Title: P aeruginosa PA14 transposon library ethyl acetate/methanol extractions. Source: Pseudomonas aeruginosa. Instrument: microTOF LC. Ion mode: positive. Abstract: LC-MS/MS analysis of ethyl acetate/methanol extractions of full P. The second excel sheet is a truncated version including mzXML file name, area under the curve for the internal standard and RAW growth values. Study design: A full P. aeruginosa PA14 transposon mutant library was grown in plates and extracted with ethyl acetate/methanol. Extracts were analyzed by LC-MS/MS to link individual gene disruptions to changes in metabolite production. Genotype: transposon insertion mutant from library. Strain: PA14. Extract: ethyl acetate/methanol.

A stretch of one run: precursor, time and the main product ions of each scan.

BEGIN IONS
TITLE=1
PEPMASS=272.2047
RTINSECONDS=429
159.0684 999
160.0720 238
168.0763 142
172.0771 320
175.0692 174
184.0755 931
185.0832 492
198.0901 112
199.0961 300
270.1865 714
END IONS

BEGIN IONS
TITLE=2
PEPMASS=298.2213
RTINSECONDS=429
131.0436 221
159.0686 999
160.0658 237
172.0730 715
175.0521 163
184.0743 321
185.0819 195
210.0863 173
268.1135 168
296.1960 321
END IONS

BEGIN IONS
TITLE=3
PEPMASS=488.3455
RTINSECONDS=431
171.1477 73
345.1884 84
361.1920 105
362.2109 483
402.2398 243
403.2491 180
418.2433 114
449.2808 77
485.3400 86
488.3452 999
END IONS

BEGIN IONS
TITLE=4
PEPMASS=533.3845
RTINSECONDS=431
283.9651 71
313.2773 61
362.1973 205
417.2388 91
474.3379 73
495.3014 999
496.2979 59
515.2764 77
531.3884 121
533.3796 173
END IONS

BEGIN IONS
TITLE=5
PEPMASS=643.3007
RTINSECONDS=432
86.0945 621
96.0793 439
158.0821 636
260.1570 999
279.1631 469
284.2661 424
286.1758 454
300.2831 378
401.2507 439
489.8159 500
END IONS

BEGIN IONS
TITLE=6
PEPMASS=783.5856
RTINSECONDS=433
183.0641 36
288.1805 32
301.1458 148
314.2229 47
391.2815 178
393.2976 999
394.3006 273
395.3356 36
413.2631 952
414.2688 224
END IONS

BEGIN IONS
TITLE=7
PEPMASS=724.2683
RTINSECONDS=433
359.0504 95
399.0804 92
415.1119 78
493.1540 73
667.1975 189
683.2305 999
684.2368 413
685.2346 507
686.2250 89
687.2068 73
END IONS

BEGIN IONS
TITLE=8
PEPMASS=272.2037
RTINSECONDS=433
159.0675 670
160.0708 120
168.0809 95
172.0741 276
175.0663 225
184.0744 498
185.0872 331
186.0869 156
270.1831 935
272.1997 999
END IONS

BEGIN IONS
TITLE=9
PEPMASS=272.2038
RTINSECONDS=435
147.0616 79
159.0661 794
160.0726 187
168.0793 108
172.0731 408
175.0664 256
184.0770 814
185.0815 299
186.0792 110
270.1855 999
END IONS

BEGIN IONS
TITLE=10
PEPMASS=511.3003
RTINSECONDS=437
260.1783 76
286.0309 79
293.1245 90
354.2470 115
369.0710 76
450.3009 93
451.3159 90
473.2780 82
509.4055 112
511.2957 999
END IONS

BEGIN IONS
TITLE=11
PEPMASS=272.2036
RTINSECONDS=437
146.0601 63
159.0673 323
172.0761 117
175.0643 73
184.0748 359
185.0822 118
186.0898 82
198.0925 69
270.1849 387
272.2006 999
END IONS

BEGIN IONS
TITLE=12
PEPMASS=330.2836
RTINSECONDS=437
89.0347 52
175.0607 102
212.2390 64
240.2605 62
314.2442 270
315.2573 203
316.2550 61
324.0060 55
328.2599 85
330.2824 999
END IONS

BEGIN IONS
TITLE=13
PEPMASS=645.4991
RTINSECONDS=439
156.1407 28
216.0917 28
239.1248 28
260.1695 59
284.1695 31
286.1823 58
297.0777 27
417.3303 33
471.1231 30
645.4897 999
END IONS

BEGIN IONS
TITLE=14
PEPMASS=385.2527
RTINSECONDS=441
102.0121 248
103.0130 11
118.9742 81
160.9967 706
161.9954 35
162.9912 35
231.0992 25
273.1230 999
274.1244 123
275.1163 71
END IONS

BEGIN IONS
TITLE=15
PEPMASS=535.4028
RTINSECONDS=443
176.1031 41
223.1254 174
267.2693 32
279.1576 70
313.2741 130
314.3059 38
335.2897 38
357.2413 34
533.3749 50
535.3983 999
END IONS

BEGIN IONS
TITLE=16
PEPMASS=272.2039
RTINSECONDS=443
159.0684 304
160.0727 49
168.0784 43
172.0775 175
175.0629 91
184.0760 200
185.0830 131
186.0914 44
270.1895 216
272.2007 999
END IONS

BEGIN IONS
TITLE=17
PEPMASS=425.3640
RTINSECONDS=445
143.0773 36
163.1469 52
231.1302 40
293.2232 43
296.1556 37
299.1577 34
377.3462 33
382.0784 43
423.3256 111
425.3587 999
END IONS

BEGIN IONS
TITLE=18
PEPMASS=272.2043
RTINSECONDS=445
159.0676 500
168.0797 76
172.0767 217
175.0639 84
184.0760 201
185.0845 149
186.0968 113
199.0963 55
270.1864 629
272.2014 999
END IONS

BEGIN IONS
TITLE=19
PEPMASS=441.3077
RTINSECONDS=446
134.0967 75
211.1636 93
315.1561 238
316.6939 86
368.8022 112
381.2839 72
437.3233 214
438.3287 999
439.3408 261
441.3072 184
END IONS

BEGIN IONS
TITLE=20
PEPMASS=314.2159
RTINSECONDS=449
130.0240 56
147.0674 164
159.0691 107
160.1047 56
174.0576 90
175.0626 245
184.0742 104
186.0572 90
312.3658 60
314.2133 999
END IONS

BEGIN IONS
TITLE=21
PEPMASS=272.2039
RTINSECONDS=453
159.0658 350
160.0692 61
172.0774 187
173.0850 176
175.0577 82
184.0750 645
185.0835 118
186.0857 113
270.1863 278
272.2003 999
END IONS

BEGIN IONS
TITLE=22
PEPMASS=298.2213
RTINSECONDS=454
159.0682 999
160.0760 355
172.0732 920
175.0559 526
185.0849 684
188.0655 381
200.1051 500
212.1003 368
272.1578 460
296.2044 631
END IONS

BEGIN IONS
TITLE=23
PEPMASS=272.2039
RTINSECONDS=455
159.0674 544
172.0751 161
173.0820 117
175.0616 104
184.0722 316
185.0799 56
186.0870 94
198.0907 91
270.1848 506
272.2008 999
END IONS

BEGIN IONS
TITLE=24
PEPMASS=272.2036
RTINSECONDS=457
159.0667 459
168.0762 75
172.0737 262
175.0621 84
184.0758 339
185.0823 261
186.0896 57
233.1789 51
270.1858 468
272.2016 999
END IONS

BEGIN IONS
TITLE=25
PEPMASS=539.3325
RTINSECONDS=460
260.1579 96
279.1096 79
288.1977 87
400.3699 102
433.3137 90
453.2274 104
499.4013 102
537.4194 161
537.5854 96
539.3250 999
END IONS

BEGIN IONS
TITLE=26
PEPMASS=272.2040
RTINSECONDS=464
159.0672 800
172.0758 477
173.0812 122
175.0581 319
176.0623 124
184.0758 437
185.0808 120
186.0798 120
242.2593 122
270.1868 999
END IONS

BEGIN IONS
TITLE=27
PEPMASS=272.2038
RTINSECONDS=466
146.0586 144
159.0682 999
160.0695 166
172.0761 357
173.0851 164
175.0617 184
184.0746 584
185.0846 308
186.0812 245
270.1865 768
END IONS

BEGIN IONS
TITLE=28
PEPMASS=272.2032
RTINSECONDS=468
159.0684 716
160.0721 167
168.0791 126
172.0758 149
175.0643 203
184.0732 556
185.0857 405
186.0940 158
188.0741 153
270.1855 999
END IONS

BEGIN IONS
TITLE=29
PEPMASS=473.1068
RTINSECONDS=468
96.0919 111
116.0533 340
172.1160 999
173.1191 221
204.0919 83
406.3359 86
455.4019 81
470.2798 78
471.0957 128
471.3617 143
END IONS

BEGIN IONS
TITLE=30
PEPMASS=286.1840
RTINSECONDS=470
146.0602 357
147.0690 233
159.0708 254
175.0661 999
184.0741 336
186.0543 892
187.0563 226
188.0713 168
189.0801 134
202.0782 264
END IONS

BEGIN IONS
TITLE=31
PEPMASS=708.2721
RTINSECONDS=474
299.0278 121
317.0374 82
335.0629 70
383.0819 104
433.1212 111
651.2076 138
667.2383 999
668.2442 340
669.2358 512
670.2331 80
END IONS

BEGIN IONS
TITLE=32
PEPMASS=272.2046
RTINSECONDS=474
146.0602 149
147.0621 129
159.0702 972
172.0714 202
173.0780 123
175.0652 408
184.0764 999
185.0839 352
198.0999 133
270.1877 956
END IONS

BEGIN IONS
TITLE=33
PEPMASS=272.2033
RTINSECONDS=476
146.0588 75
159.0676 632
160.0779 64
172.0762 155
175.0612 139
184.0769 454
185.0872 113
188.0657 56
270.1862 337
272.2000 999
END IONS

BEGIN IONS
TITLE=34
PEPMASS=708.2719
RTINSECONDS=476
223.0339 116
233.1896 110
260.1652 366
651.1998 134
667.2403 999
668.2375 195
669.2352 463
670.2455 235
685.2424 113
705.5166 137
END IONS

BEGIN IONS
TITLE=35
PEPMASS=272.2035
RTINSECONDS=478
159.0694 490
160.0713 40
172.0769 245
175.0588 69
184.0742 327
185.0831 141
186.0914 77
198.0906 43
270.1870 412
272.2005 999
END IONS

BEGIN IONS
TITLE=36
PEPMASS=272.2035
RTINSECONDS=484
146.0633 142
159.0659 494
160.0716 97
172.0759 363
175.0577 116
184.0757 470
188.0731 97
198.0949 103
270.1846 592
272.2013 999
END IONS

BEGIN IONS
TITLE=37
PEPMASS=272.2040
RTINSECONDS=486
159.0662 294
160.0785 68
168.0832 41
172.0749 219
175.0588 125
184.0740 176
185.0818 305
187.0787 42
270.1862 401
272.2002 999
END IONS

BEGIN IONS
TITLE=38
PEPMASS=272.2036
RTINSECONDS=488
147.0697 121
159.0680 634
160.0782 118
168.0851 129
172.0796 279
173.0828 118
175.0605 241
184.0759 300
185.0831 300
270.1892 999
END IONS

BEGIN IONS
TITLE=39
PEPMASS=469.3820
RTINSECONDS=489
104.9732 104
116.0525 200
147.1161 133
172.1156 999
173.1112 111
212.0449 115
261.1673 122
287.1714 348
288.1671 107
466.3357 137
END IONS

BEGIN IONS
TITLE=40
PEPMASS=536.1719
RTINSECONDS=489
147.0697 165
167.0534 360
168.0603 155
223.0529 185
281.0443 278
299.0603 999
301.0576 364
359.0286 228
415.0304 238
495.3724 241
END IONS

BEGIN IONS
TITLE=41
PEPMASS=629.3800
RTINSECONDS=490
95.0882 713
171.1389 999
260.1572 856
270.2461 742
371.1301 856
428.3644 771
472.4088 828
495.3737 771
626.4363 771
626.8831 914
END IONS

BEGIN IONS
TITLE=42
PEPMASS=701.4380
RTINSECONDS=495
130.1543 565
254.1670 695
255.2351 999
260.1566 651
301.0551 630
344.0626 760
447.3012 587
456.2088 673
497.3324 608
605.4597 630
END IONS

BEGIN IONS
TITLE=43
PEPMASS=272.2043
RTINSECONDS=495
159.0650 184
160.0686 70
173.0758 104
175.0616 104
184.0746 391
185.0815 90
186.0885 82
270.1831 227
270.3084 77
272.2005 999
END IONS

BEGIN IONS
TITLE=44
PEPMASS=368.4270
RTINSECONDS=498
109.1007 79
151.0456 92
198.1349 65
199.0332 84
256.2149 108
284.2982 57
310.2161 65
324.3319 35
368.4224 999
END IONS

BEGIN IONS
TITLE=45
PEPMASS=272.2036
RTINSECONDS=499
159.0676 555
169.0857 120
172.0777 254
173.1221 85
175.0686 118
184.0744 284
185.0802 120
186.0609 82
270.1823 618
272.2022 999
END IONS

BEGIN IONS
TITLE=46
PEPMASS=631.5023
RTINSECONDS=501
306.1286 72
362.1965 153
418.2555 345
474.3103 999
475.3147 422
530.3724 894
531.3803 211
577.9604 86
586.4436 309
587.4432 139
END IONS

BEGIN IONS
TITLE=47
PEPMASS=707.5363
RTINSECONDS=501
122.0964 999
123.0950 265
146.0972 88
260.1642 642
261.1642 177
474.3169 138
530.3840 112
586.4361 83
587.4383 120
609.4229 79
END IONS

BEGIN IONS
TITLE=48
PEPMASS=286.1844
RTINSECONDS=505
146.0614 204
172.0766 158
175.0628 999
176.0737 167
184.0726 195
186.0554 625
188.0703 291
201.0736 119
284.1947 231
284.3316 165
END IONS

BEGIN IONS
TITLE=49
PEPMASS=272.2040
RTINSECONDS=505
145.0584 80
159.0671 557
172.0712 401
175.0618 141
184.0753 999
185.0808 262
186.0843 226
199.0959 107
210.0900 78
270.1843 734
END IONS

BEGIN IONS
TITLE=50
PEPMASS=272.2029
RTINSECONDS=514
90.0479 218
104.0474 149
145.0584 207
159.0670 999
168.0714 287
171.1057 155
172.0804 178
184.0731 419
185.0860 609
270.1879 459
END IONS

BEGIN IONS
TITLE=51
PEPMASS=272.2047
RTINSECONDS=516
159.0681 999
160.0757 228
169.0943 184
172.0763 419
173.0754 198
183.1071 176
184.0728 720
185.0835 448
199.1321 198
270.1827 492
END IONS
